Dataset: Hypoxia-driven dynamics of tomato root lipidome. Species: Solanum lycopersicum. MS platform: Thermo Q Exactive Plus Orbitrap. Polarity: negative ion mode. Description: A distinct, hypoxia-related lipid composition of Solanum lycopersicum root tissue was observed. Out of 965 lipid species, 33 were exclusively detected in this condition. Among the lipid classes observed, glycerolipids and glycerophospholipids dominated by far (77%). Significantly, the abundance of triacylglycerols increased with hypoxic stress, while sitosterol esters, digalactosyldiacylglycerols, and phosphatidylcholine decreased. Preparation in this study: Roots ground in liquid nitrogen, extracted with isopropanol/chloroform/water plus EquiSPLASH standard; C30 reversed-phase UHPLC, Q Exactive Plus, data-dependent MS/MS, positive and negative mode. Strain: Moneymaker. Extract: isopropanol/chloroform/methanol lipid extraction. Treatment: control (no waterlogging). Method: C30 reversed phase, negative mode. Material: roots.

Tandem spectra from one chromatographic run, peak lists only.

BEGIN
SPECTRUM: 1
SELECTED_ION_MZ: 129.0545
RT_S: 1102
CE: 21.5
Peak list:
72.016, 21.0%
85.028, 100.0%
99.924, 94.0%
101.023, 39.9%
129.054, 38.0%
END

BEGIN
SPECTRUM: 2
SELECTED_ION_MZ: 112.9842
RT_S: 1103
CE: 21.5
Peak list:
68.994, 100.0%
112.984, 9.5%
END

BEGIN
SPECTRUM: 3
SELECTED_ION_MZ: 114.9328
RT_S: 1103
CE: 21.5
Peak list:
68.994, 19.8%
97.930, 10.4%
99.924, 58.8%
114.933, 100.0%
END

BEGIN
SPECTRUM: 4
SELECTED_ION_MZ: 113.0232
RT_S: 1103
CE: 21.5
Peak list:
68.994, 100.0%
END

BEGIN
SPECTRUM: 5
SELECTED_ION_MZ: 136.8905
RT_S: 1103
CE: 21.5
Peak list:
93.033, 20.9%
136.891, 100.0%
END

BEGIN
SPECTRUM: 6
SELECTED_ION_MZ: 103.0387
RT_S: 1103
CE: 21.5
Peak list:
57.033, 100.0%
59.049, 28.6%
99.924, 18.1%
100.924, 23.4%
103.039, 36.0%
END

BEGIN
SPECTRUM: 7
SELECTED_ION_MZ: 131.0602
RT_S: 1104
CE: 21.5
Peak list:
59.012, 2.8%
85.064, 7.6%
87.044, 25.2%
98.938, 4.8%
99.924, 19.2%
113.023, 2.9%
113.925, 56.7%
115.044, 2.9%
131.060, 100.0%
END

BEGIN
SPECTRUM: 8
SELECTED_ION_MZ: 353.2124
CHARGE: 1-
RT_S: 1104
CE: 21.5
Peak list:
73.994, 2.0%
129.102, 1.9%
159.158, 2.0%
159.201, 2.4%
353.212, 100.0%
END

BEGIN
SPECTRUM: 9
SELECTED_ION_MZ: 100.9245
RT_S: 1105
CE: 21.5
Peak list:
83.929, 1.7%
100.925, 100.0%
END

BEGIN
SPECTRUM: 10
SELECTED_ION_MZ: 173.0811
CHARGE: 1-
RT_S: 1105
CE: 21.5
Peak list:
59.012, 4.8%
70.998, 7.3%
99.924, 7.6%
111.080, 45.9%
115.919, 7.9%
116.927, 7.8%
127.112, 4.5%
129.091, 4.2%
129.878, 7.1%
173.081, 100.0%
END

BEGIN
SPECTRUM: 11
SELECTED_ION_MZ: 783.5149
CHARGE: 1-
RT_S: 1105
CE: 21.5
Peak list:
163.033, 100.0%
545.286, 10.0%
783.509, 5.1%
END

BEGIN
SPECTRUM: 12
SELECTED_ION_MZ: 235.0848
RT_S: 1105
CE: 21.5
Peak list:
71.068, 76.1%
90.932, 40.8%
102.932, 25.7%
128.984, 19.1%
145.016, 100.0%
146.959, 41.6%
173.011, 24.4%
202.900, 14.0%
202.939, 38.6%
203.940, 16.9%
END
